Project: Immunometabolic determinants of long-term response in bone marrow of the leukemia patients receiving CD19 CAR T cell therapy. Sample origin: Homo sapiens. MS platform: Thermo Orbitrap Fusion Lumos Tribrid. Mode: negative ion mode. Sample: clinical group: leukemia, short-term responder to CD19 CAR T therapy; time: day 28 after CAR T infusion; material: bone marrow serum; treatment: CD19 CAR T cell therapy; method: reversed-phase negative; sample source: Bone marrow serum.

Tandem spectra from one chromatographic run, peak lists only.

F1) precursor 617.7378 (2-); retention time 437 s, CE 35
617.735, 1000
609.725, 122
609.225, 692
608.731, 267
608.234, 137
479.192, 346
397.183, 237
283.140, 958
265.130, 564
184.072, 152
167.046, 120
164.071, 144
137.072, 124
127.051, 175

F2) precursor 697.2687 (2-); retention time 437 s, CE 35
697.268, 1000
688.761, 187
688.261, 257
687.765, 127
637.262, 80
607.251, 191
397.183, 152
284.144, 60
283.140, 506
265.130, 307
184.072, 71
167.046, 62
137.072, 62
127.051, 78

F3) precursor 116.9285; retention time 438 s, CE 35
116.928, 596
99.925, 1000
73.029, 66

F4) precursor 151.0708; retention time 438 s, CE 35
151.070, 47
136.016, 55
106.077, 405
93.034, 241
92.026, 1000
88.067, 525
86.051, 209

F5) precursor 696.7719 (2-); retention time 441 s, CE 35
696.770, 1000
688.759, 180
688.261, 424
687.765, 185
637.261, 141
607.250, 359
397.182, 258
283.140, 826
265.129, 506
187.006, 194
167.045, 149
149.629, 173
149.619, 218
149.609, 141

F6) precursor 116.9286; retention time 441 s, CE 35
116.928, 558
99.925, 1000
73.029, 86

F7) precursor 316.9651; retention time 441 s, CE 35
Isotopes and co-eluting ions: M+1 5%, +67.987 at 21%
209.012, 76
187.006, 820
169.008, 50
116.995, 31
107.050, 1000
80.965, 56
79.957, 258

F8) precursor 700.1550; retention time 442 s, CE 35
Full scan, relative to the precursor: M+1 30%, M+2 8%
187.006, 1000
107.050, 151
79.957, 42

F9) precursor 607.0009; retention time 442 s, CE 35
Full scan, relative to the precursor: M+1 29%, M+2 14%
397.002, 152
187.006, 1000
107.050, 92

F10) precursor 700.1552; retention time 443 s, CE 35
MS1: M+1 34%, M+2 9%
188.010, 293
187.006, 1000
108.053, 38
107.050, 140
79.957, 56

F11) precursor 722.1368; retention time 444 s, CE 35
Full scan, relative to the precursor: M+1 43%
512.139, 216
398.855, 94
334.128, 92
300.273, 114
289.083, 186
187.006, 1000
113.052, 170
107.050, 144

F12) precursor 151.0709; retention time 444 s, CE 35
151.070, 93
120.148, 36
119.852, 33
109.053, 37
107.050, 31
106.077, 619
104.043, 31
93.034, 184
88.067, 1000
86.051, 318
74.018, 32
57.059, 30
50.932, 31
44.998, 36
